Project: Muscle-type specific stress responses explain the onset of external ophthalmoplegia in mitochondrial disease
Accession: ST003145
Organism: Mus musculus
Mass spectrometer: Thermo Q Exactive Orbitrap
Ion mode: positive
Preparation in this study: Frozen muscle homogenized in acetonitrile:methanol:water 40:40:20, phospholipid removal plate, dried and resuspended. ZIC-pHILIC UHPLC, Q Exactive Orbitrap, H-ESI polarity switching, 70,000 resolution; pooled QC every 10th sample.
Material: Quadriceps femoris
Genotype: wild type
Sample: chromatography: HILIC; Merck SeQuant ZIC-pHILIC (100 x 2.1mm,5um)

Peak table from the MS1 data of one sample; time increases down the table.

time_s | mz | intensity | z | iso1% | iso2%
553 | 390.736 | 2.1e5 | - | - | -
553 | 490.692 | 2.0e5 | - | - | -
553 | 209.154 | 1.7e5 | - | - | -
553 | 292.212 | 1.6e5 | - | - | -
554 | 156.587 | 1.3e6 | - | - | -
554 | 225.618 | 9.6e5 | - | - | -
554 | 254.803 | 7.2e5 | - | - | -
554 | 203.223 | 6.5e5 | - | - | -
554 | 176.884 | 6.3e5 | - | - | -
554 | 232.041 | 3.5e5 | - | - | -
554 | 180.878 | 2.3e5 | - | - | -
554 | 87.044 | 1.4e5 | - | - | -
555 | 386.240 | 4.6e5 | 1 | 24 | -
555 | 56.050 | 2.4e5 | - | - | -
555 | 176.813 | 1.8e5 | - | - | -
556 | 121.570 | 2.6e6 | - | - | -
556 | 390.974 | 2.4e6 | - | - | -
556 | 392.971 | 1.5e6 | - | - | -
556 | 167.049 | 1.4e6 | - | - | -
556 | 414.744 | 1.3e6 | - | - | -
556 | 428.930 | 5.1e5 | - | - | -
557 | 234.840 | 2.5e6 | - | - | -
557 | 476.744 | 2.3e6 | - | - | -
557 | 338.832 | 2.3e6 | - | - | -
557 | 438.788 | 1.9e6 | - | - | -
557 | 378.786 | 1.7e6 | - | - | -
557 | 96.068 | 1.7e6 | - | - | -
557 | 638.701 | 1.2e6 | - | - | -
557 | 490.930 | 8.4e5 | - | - | -
557 | 640.699 | 7.5e5 | - | - | -
557 | 214.091 | 6.7e5 | - | - | -
557 | 340.830 | 6.5e5 | - | - | -
557 | 178.880 | 6.5e5 | - | - | -
557 | 372.752 | 6.1e5 | - | - | -
557 | 440.786 | 5.0e5 | - | - | -
557 | 430.927 | 5.0e5 | - | - | -
557 | 492.927 | 4.5e5 | - | - | -
557 | 205.004 | 4.3e5 | - | - | -
557 | 540.743 | 4.2e5 | - | - | -
557 | 318.784 | 3.7e5 | - | - | -
557 | 676.655 | 3.2e5 | - | - | -
557 | 202.180 | 3.0e5 | - | - | -
557 | 137.046 | 2.5e5 | - | - | -
559 | 278.830 | 2.3e6 | - | - | -
559 | 109.075 | 1.5e6 | - | - | -
559 | 538.745 | 1.1e6 | - | - | -
559 | 478.742 | 1.1e6 | - | - | -
559 | 241.156 | 7.3e5 | - | - | -
559 | 236.838 | 3.1e5 | - | - | -
560 | 554.909 | 1.3e6 | - | - | -
560 | 351.158 | 8.8e5 | - | - | -
560 | 654.865 | 8.1e5 | - | - | -
560 | 121.063 | 5.1e5 | - | - | -
560 | 86.060 | 2.9e5 | - | - | -
561 | 616.910 | 1.9e6 | - | - | -
561 | 241.025 | 1.3e6 | - | - | -
561 | 241.098 | 1.2e6 | - | - | -
561 | 492.910 | 4.7e5 | - | - | -
562 | 95.060 | 1.9e6 | - | - | -
562 | 241.171 | 1.0e6 | - | - | -
562 | 94.931 | 3.6e5 | - | - | -
563 | 176.128 | 2.6e6 | - | - | -
563 | 154.074 | 3.7e5 | - | - | -
564 | 153.066 | 2.6e6 | - | - | -
564 | 797.285 | 2.5e6 | - | - | -
564 | 695.075 | 2.1e6 | - | - | -
564 | 240.733 | 9.9e5 | - | - | -
564 | 81.045 | 8.5e5 | - | - | -
564 | 697.073 | 7.8e5 | - | - | -
564 | 240.831 | 6.7e5 | - | - | -
564 | 169.117 | 5.6e5 | - | - | -
566 | 109.076 | 2.3e6 | - | - | -
566 | 141.582 | 2.1e6 | - | - | -
566 | 194.092 | 1.7e6 | - | - | -
566 | 126.103 | 1.7e6 | - | - | -
566 | 280.082 | 1.7e6 | - | - | -
566 | 677.224 | 1.2e6 | 2 | 70 | -
566 | 734.157 | 1.1e6 | 2 | 62 | -
566 | 715.180 | 9.3e5 | 2 | 96 | -
566 | 646.096 | 8.7e5 | - | - | -
566 | 72.044 | 3.5e5 | - | - | -
567 | 60.281 | 2.3e6 | - | - | -
567 | 124.087 | 2.0e6 | - | - | -
567 | 721.373 | 1.2e6 | - | - | -
567 | 57.689 | 1.0e6 | - | - | -
567 | 61.906 | 7.6e5 | - | - | -
567 | 135.055 | 5.0e5 | - | - | -
568 | 696.202 | 1.6e6 | - | - | -
568 | 576.141 | 1.5e6 | - | - | -
568 | 798.286 | 1.2e6 | - | - | -
568 | 57.688 | 5.3e5 | - | - | -
568 | 66.123 | 4.9e5 | - | - | -
568 | 91.687 | 4.4e5 | - | - | -
569 | 645.097 | 1.5e6 | - | - | -
569 | 241.529 | 1.2e6 | - | - | -
569 | 595.620 | 1.2e6 | 1 | 51 | -
569 | 286.116 | 1.1e6 | - | - | -
569 | 198.143 | 6.2e5 | - | - | -
570 | 241.026 | 2.1e6 | 2 | 32 | -
570 | 356.000 | 1.2e6 | - | - | -
570 | 180.113 | 1.0e6 | - | - | -
571 | 82.053 | 1.4e6 | - | - | -
571 | 320.043 | 1.2e6 | - | - | -
571 | 134.081 | 8.6e5 | - | - | -
571 | 179.129 | 3.8e5 | - | - | -
571 | 618.908 | 3.4e5 | - | - | -
573 | 241.032 | 1.6e6 | - | - | -
573 | 138.600 | 1.3e6 | - | - | -
573 | 716.866 | 4.9e5 | - | - | -
573 | 150.103 | 4.1e5 | - | - | -
573 | 171.090 | 3.2e5 | - | - | -
574 | 90.055 | 2.4e6 | - | - | -
574 | 474.055 | 1.7e6 | - | - | -
574 | 102.091 | 4.7e5 | - | - | -
574 | 190.107 | 4.4e5 | - | - | -
574 | 97.040 | 4.0e5 | - | - | -
575 | 234.963 | 2.0e6 | - | - | -
575 | 285.156 | 1.9e6 | - | - | -
575 | 452.217 | 1.6e6 | 1 | 22 | -
575 | 205.118 | 1.1e6 | - | - | -
575 | 295.934 | 9.5e5 | - | - | -
575 | 214.091 | 8.7e5 | - | - | -
575 | 241.226 | 8.5e5 | - | - | -
575 | 335.887 | 7.1e5 | - | - | -
575 | 272.919 | 7.0e5 | - | - | -
575 | 334.919 | 3.7e5 | - | - | -
575 | 137.046 | 3.4e5 | - | - | -
575 | 98.926 | 3.3e5 | - | - | -
576 | 235.931 | 1.3e6 | - | - | -
576 | 574.011 | 5.6e5 | - | - | -
576 | 372.875 | 4.2e5 | - | - | -
576 | 280.828 | 3.4e5 | - | - | -
577 | 138.919 | 2.2e6 | - | - | -
577 | 401.214 | 1.9e6 | 1 | 23 | -
577 | 395.890 | 1.0e6 | - | - | -
577 | 191.103 | 9.3e5 | - | - | -
577 | 176.868 | 8.6e5 | - | - | -
577 | 56.050 | 5.2e5 | - | - | -
577 | 197.975 | 4.7e5 | - | - | -
577 | 187.108 | 3.9e5 | - | - | -
577 | 434.875 | 2.0e5 | - | - | -
578 | 333.889 | 2.2e6 | - | - | -
578 | 438.788 | 1.6e6 | - | - | -
578 | 332.147 | 9.9e5 | - | - | -
578 | 433.846 | 8.9e5 | - | - | -
578 | 340.830 | 7.3e5 | - | - | -
578 | 352.991 | 5.5e5 | - | - | -
578 | 207.918 | 5.0e5 | - | - | -
578 | 221.042 | 4.8e5 | - | - | -
578 | 371.845 | 3.8e5 | - | - | -
578 | 251.944 | 3.0e5 | - | - | -
578 | 299.135 | 2.1e5 | - | - | -
578 | 320.091 | 2.0e5 | - | - | -
578 | 497.844 | 2.0e5 | - | - | -
580 | 338.832 | 2.5e6 | - | - | -
580 | 180.872 | 1.6e6 | - | - | -
580 | 194.085 | 1.0e6 | - | - | -
580 | 495.846 | 5.5e5 | - | - | -
580 | 440.786 | 5.3e5 | - | - | -
580 | 435.844 | 4.2e5 | - | - | -
580 | 452.699 | 3.4e5 | - | - | -
580 | 243.981 | 2.1e5 | - | - | -
580 | 81.988 | 1.7e5 | - | - | -
581 | 138.919 | 2.3e6 | - | - | -
581 | 171.113 | 2.1e6 | - | - | -
581 | 278.830 | 2.1e6 | - | - | -
581 | 370.754 | 1.7e6 | - | - | -
581 | 538.745 | 1.0e6 | - | - | -
581 | 349.118 | 1.0e6 | 1 | 14 | -
581 | 478.742 | 9.9e5 | - | - | -
581 | 638.700 | 9.5e5 | - | - | -
581 | 416.742 | 7.8e5 | - | - | -
581 | 160.901 | 6.9e5 | - | - | -
581 | 60.081 | 6.6e5 | - | - | -
581 | 640.698 | 5.3e5 | - | - | -
581 | 576.700 | 5.3e5 | - | - | -
581 | 540.743 | 4.6e5 | - | - | -
581 | 318.783 | 4.3e5 | - | - | -
581 | 676.656 | 4.0e5 | - | - | -
581 | 146.081 | 3.9e5 | - | - | -
581 | 140.918 | 3.9e5 | - | - | -
581 | 514.700 | 3.7e5 | - | - | -
581 | 578.698 | 3.7e5 | - | - | -
581 | 129.066 | 3.5e5 | - | - | -
581 | 516.698 | 3.4e5 | - | - | -
581 | 595.802 | 3.1e5 | - | - | -
581 | 738.656 | 3.0e5 | - | - | -
581 | 380.784 | 2.7e5 | - | - | -
581 | 130.159 | 2.5e5 | - | - | -
581 | 471.801 | 2.5e5 | - | - | -
581 | 261.048 | 2.2e5 | - | - | -
581 | 289.141 | 1.7e5 | - | - | -
581 | 454.698 | 1.4e5 | - | - | -
581 | 146.980 | 1.4e5 | - | - | -
582 | 476.744 | 2.6e6 | - | - | -
582 | 224.128 | 2.0e6 | - | - | -
582 | 414.744 | 1.6e6 | - | - | -
582 | 372.752 | 8.2e5 | - | - | -
582 | 238.876 | 5.6e5 | - | - | -
582 | 194.118 | 4.7e5 | - | - | -
